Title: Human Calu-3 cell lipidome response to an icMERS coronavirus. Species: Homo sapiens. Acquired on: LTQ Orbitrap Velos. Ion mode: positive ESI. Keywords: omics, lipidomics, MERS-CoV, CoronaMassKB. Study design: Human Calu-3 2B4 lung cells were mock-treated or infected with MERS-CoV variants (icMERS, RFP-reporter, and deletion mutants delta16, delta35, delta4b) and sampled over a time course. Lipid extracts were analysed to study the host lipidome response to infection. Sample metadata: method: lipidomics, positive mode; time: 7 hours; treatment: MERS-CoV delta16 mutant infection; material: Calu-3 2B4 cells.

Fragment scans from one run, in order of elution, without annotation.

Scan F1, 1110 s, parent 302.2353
mz: 105.1121, 115.1466, 135.0794, 142.1523, 171.1018, 224.0477, 275.1769, 284.2939, 302.2362
relative abundance: 304, 263, 333, 278, 286, 301, 378, 1083, 9999

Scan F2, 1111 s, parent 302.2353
mz: 96.9593, 132.9810, 168.0666, 180.2160, 187.1187, 201.0732, 220.1163, 238.2289, 243.2910, 257.2204, 267.3190, 285.1783, 286.0197
relative abundance: 411, 260, 385, 240, 354, 315, 269, 313, 269, 227, 1887, 9999, 201

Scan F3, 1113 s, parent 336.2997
mz: 124.1189, 149.1023, 214.0427, 236.2673, 245.3092, 250.9384, 252.0021, 278.3109, 280.1525, 294.3578, 301.3478, 318.3681, 319.3560, 327.7838
relative abundance: 1228, 1271, 1738, 1156, 1162, 1141, 1315, 980, 1525, 1568, 2514, 9999, 5434, 1423

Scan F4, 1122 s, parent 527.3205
mz: 191.1807, 249.8320, 342.3944, 383.3626, 398.2333, 453.4856, 454.3202, 455.4794, 467.5391, 484.4670, 508.5445, 509.4604, 510.3988, 518.6970
relative abundance: 7206, 533, 1494, 505, 3850, 1064, 4382, 635, 823, 979, 549, 9999, 9618, 1545

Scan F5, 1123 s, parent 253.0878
mz: 109.1473, 123.1057, 151.1590, 157.1936, 171.0392, 179.1398, 193.0709, 195.0444, 211.1137, 217.2532, 218.1585, 218.7893, 235.2036, 236.2119
relative abundance: 442, 280, 587, 281, 283, 319, 665, 581, 551, 934, 4099, 331, 3630, 9999

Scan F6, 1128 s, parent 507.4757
mz: 268.1816, 279.2911, 393.7050, 421.3952, 422.3221, 447.4749, 449.7065, 461.6613, 463.4712, 464.9014, 478.4096, 489.5328, 490.4529, 499.0145
relative abundance: 1376, 2370, 3564, 1861, 6362, 4755, 1223, 1016, 1644, 1470, 1350, 9999, 2988, 1549

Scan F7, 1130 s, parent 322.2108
mz: 99.9221, 136.1182, 138.0610, 195.8565, 223.1199, 239.0808, 239.9034, 243.1530, 281.9326, 282.7125, 304.2675, 305.2489, 322.2117
relative abundance: 101, 93, 102, 101, 111, 104, 95, 83, 98, 106, 163, 153, 9999

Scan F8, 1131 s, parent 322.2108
mz: 122.9664, 126.0759, 139.0419, 179.1747, 180.0253, 238.0927, 250.2673, 263.2402, 264.2697, 266.2412, 275.1801, 287.2215, 304.3007, 305.2522
relative abundance: 669, 652, 797, 1033, 573, 2379, 1277, 549, 1183, 1549, 701, 1771, 9999, 7455

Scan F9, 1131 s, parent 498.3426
mz: 104.1067, 105.1099, 106.1107, 184.0731, 185.0767, 186.0774, 315.2780, 480.3343, 498.3438
relative abundance: 4204, 1406, 234, 9999, 3955, 3042, 201, 1560, 5737

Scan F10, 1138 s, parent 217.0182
mz: 88.9856, 105.0386, 110.9114, 121.0440, 129.1675, 132.9777, 146.9986, 154.9518, 157.0480, 161.1127, 173.0574, 175.1892, 199.1302, 200.1388
relative abundance: 1831, 1300, 1192, 1908, 1659, 1416, 8207, 6699, 7646, 2802, 8871, 4924, 9999, 1277

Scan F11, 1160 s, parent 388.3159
mz: 99.0351, 111.9219, 151.0131, 235.1663, 273.9922, 388.3200
relative abundance: 1470, 2756, 1682, 6874, 1350, 9999

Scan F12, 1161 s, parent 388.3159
mz: 225.1754, 235.1750, 239.1800, 243.0870, 244.1790, 269.2308, 300.3136, 325.1753, 332.3009, 335.2727, 343.2520, 370.3293, 371.2164, 374.2079
relative abundance: 440, 1288, 403, 626, 400, 1234, 439, 376, 1074, 432, 798, 1369, 9999, 387

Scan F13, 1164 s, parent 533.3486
mz: 193.1470, 279.7665, 353.2376, 392.3525, 451.2802, 459.3677, 470.7710, 473.4584, 475.5786, 477.4544, 488.3880, 515.5439, 516.5242, 525.0266
relative abundance: 909, 1092, 962, 9999, 2024, 982, 1371, 2335, 1328, 1550, 3408, 5034, 2514, 2324

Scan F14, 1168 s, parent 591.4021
mz: 479.4062, 505.3885, 531.4617, 532.7535, 533.4820, 555.4440, 573.5216, 574.5674
relative abundance: 213, 570, 223, 814, 9999, 481, 1431, 968

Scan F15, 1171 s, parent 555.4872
mz: 243.2412, 261.1945, 278.3339, 327.1593, 347.2780, 415.4972, 471.5618, 495.4362, 496.5844, 497.3717, 498.3747, 511.4992, 537.3978, 538.4648
relative abundance: 563, 975, 4267, 1337, 329, 1073, 392, 494, 456, 9999, 1086, 401, 630, 1150

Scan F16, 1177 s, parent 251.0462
mz: 95.1063, 123.0121, 126.8828, 135.0695, 137.1782, 149.0594, 151.1057, 155.0640, 175.0956, 177.1324, 181.1434, 191.1616, 215.2531, 233.2405
relative abundance: 493, 922, 356, 737, 448, 480, 687, 285, 1393, 441, 821, 1451, 301, 9999

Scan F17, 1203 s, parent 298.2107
mz: 111.1041, 122.9348, 206.2527, 219.2691, 220.2597, 239.2137, 253.3091, 262.2920, 263.3155, 280.2888, 281.2218
relative abundance: 384, 208, 229, 242, 360, 385, 615, 380, 1415, 9999, 3647

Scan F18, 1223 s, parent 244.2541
mz: 82.9977, 88.1208, 95.1324, 103.1357, 104.0986, 124.0547, 140.1175, 188.0892, 206.2487, 211.2070, 214.9073, 216.1361, 224.2050, 226.0915
relative abundance: 1589, 9999, 1089, 3457, 1904, 2480, 3051, 3435, 2780, 1016, 1831, 1172, 1412, 1821

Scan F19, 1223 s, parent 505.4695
mz: 134.8947, 161.1409, 180.0769, 184.0732, 198.9745, 264.2288, 318.1630, 325.0902, 330.0269, 446.2719, 495.1651
relative abundance: 2015, 2253, 1835, 9999, 4352, 3077, 2591, 2597, 2313, 4886, 2284

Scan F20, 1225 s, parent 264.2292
mz: 113.0693, 136.0853, 173.1562, 222.9765, 235.0027, 264.2321
relative abundance: 1304, 1432, 1296, 9999, 1121, 2970

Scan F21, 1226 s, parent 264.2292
mz: 95.0441, 121.0642, 135.0991, 137.0635, 151.0535, 165.1632, 169.1393, 206.1885, 207.1644, 209.2327, 221.1846, 229.1668, 243.2457, 247.1867
relative abundance: 533, 485, 500, 1871, 1066, 493, 554, 3095, 1557, 734, 979, 1053, 419, 9999

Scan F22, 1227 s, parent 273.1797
mz: 95.0088, 135.0050, 147.0434, 149.1249, 160.9041, 163.1919, 177.1039, 189.1729, 199.2370, 203.1404, 217.1568, 231.1293, 245.2413, 255.3024
relative abundance: 2282, 3767, 2741, 3513, 3208, 4812, 2467, 6591, 2246, 3589, 9999, 2313, 2927, 5683

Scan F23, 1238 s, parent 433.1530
mz: 215.0859, 223.0616, 244.9638, 271.1767, 279.0898, 321.0602, 335.1744, 377.1035
relative abundance: 759, 445, 538, 1448, 2920, 1900, 9999, 7826

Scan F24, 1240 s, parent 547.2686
mz: 221.0810, 318.2110, 459.3975, 462.1389, 464.0429, 471.0744, 487.4509, 488.9463, 490.4399, 491.3265, 511.6225, 528.5552, 529.4308, 530.4903
relative abundance: 1273, 1243, 995, 959, 734, 1121, 930, 1243, 1964, 9999, 851, 1582, 6977, 3286

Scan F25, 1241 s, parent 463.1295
mz: 185.1548, 255.1617, 307.3363, 308.2731, 387.4417, 403.3879, 405.3728, 407.2973, 419.4661, 420.3410, 421.3360, 444.3885, 445.4279, 446.2375
relative abundance: 1163, 2666, 931, 799, 1323, 3315, 1246, 1357, 1334, 1468, 1093, 1992, 9999, 6396

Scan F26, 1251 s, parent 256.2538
mz: 124.0507, 219.1907, 220.1750, 221.2127, 238.2267, 239.2097
relative abundance: 224, 737, 806, 4680, 1250, 9999

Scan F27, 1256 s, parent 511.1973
mz: 104.1067, 184.0733, 455.1354, 511.1977
relative abundance: 463, 1363, 9999, 4941

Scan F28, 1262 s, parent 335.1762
mz: 151.1151, 159.1558, 193.1346, 195.1193, 213.2152, 215.1561, 223.0485, 243.2227, 271.2535, 277.2253, 279.1695, 281.1556, 291.3404, 317.2560
relative abundance: 804, 442, 782, 512, 887, 1052, 1838, 4626, 3444, 626, 9999, 766, 495, 5200

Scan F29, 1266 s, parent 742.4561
mz: 489.2906, 502.5120, 503.4231, 628.3190, 638.8754, 657.5042, 658.2803, 682.7114, 683.6433, 684.4954, 697.0250, 698.7393, 724.6268, 725.6845
relative abundance: 2099, 3901, 2102, 3095, 2081, 2871, 1944, 2368, 2413, 3928, 2553, 2433, 9999, 5556

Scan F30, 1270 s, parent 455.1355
mz: 213.1751, 311.2649, 373.2500, 375.3026, 392.4235, 394.2251, 395.2047, 399.2464, 409.3689, 419.4710, 436.4248, 437.3974, 438.4131, 446.9459
relative abundance: 2207, 1161, 1582, 2005, 1297, 1482, 2406, 1833, 1293, 1155, 1907, 9999, 2622, 2040
